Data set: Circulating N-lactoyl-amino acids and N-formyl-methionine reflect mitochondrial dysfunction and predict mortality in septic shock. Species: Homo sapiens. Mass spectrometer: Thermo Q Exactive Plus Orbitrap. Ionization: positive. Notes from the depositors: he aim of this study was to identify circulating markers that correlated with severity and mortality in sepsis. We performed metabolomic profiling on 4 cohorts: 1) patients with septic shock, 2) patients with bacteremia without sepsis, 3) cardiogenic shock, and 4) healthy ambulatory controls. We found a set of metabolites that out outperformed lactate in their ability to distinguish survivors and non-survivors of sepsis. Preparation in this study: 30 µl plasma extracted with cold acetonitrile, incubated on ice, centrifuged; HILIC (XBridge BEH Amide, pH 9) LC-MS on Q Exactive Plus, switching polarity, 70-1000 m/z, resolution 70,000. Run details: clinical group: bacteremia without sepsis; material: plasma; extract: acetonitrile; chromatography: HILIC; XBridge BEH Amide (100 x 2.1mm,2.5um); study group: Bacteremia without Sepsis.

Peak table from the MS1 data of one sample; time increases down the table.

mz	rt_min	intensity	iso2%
720.552	1.58	4.5e5	-
84.731	1.58	4.2e5	-
354.072	1.58	4.0e5	-
130.065	1.58	4.0e5	-
81.505	1.58	3.9e5	-
194.139	1.58	3.9e5	-
718.574	1.58	3.1e5	-
87.621	1.58	2.8e5	-
714.507	1.58	2.3e5	-
798.564	1.58	2.0e5	-
169.133	1.58	2.0e5	-
81.169	1.58	2.0e5	-
177.112	1.58	1.9e5	-
247.144	1.58	1.5e5	-
87.734	1.58	1.5e5	-
774.563	1.60	1.2e6	-
125.000	1.60	8.5e5	-
352.110	1.60	5.2e5	-
135.102	1.60	4.6e5	-
720.588	1.60	2.1e5	-
772.549	1.60	1.6e5	-
143.107	1.60	1.5e5	-
717.556	1.60	1.4e5	-
191.082	1.60	1.1e5	-
428.375	1.62	1.2e6	-
689.559	1.62	1.1e6	-
785.649	1.62	1.0e6	-
904.590	1.62	9.2e5	-
673.528	1.62	8.5e5	-
229.131	1.62	7.5e5	-
757.621	1.62	7.3e5	-
78.173	1.62	7.2e5	-
783.636	1.62	7.2e5	-
816.621	1.62	6.9e5	-
265.202	1.62	6.1e5	-
199.108	1.62	5.4e5	-
575.504	1.62	3.0e5	-
386.327	1.62	2.6e5	-
880.590	1.62	2.5e5	-
717.588	1.62	2.4e5	-
799.668	1.62	2.2e5	-
687.543	1.62	2.2e5	-
781.620	1.62	2.1e5	-
852.560	1.62	2.1e5	-
715.575	1.62	1.9e5	-
245.105	1.62	1.6e5	-
797.654	1.62	1.6e5	-
157.084	1.64	3.6e5	-
365.232	1.64	3.4e5	-
384.311	1.64	3.0e5	-
844.653	1.64	2.3e5	-
152.128	1.64	2.2e5	-
628.537	1.64	1.9e5	-
124.043	1.64	1.7e5	-
167.107	1.64	1.7e5	-
842.636	1.64	1.6e5	-
154.086	1.64	1.1e5	-
205.134	1.64	7.0e4	-
572.371	1.66	5.4e5	-
179.128	1.66	4.6e5	-
550.387	1.66	3.8e5	-
199.001	1.66	2.6e5	-
840.622	1.66	1.7e5	-
156.102	1.66	1.5e5	-
284.116	1.66	1.2e5	-
380.361	1.66	1.0e5	-
166.053	1.66	9.1e4	-
583.255	1.68	1.1e6	-
392.279	1.68	1.1e6	-
358.295	1.68	1.1e6	-
299.139	1.68	9.5e5	-
548.370	1.68	7.5e5	-
285.124	1.68	2.1e5	-
300.217	1.68	1.8e5	-
283.108	1.68	1.4e5	-
580.409	1.70	4.0e5	-
566.322	1.70	3.9e5	-
582.424	1.70	3.3e5	-
504.343	1.70	3.1e5	-
602.392	1.70	2.9e5	-
438.297	1.70	2.0e5	-
438.321	1.70	1.8e5	-
466.353	1.70	1.5e5	-
560.311	1.70	1.1e5	-
528.309	1.72	1.1e6	-
508.376	1.72	8.4e5	-
104.107	1.72	5.3e5	-
302.215	1.72	2.5e5	-
530.324	1.72	1.9e5	-
354.264	1.72	1.8e5	-
263.162	1.72	1.7e5	-
104.105	1.72	1.5e5	-
554.393	1.74	1.2e6	-
578.392	1.74	6.5e5	-
508.340	1.74	6.1e5	-
124.083	1.74	2.7e5	-
442.352	1.74	2.6e5	-
217.073	1.74	1.2e5	-
482.360	1.76	1.1e6	-
504.309	1.76	7.0e5	-
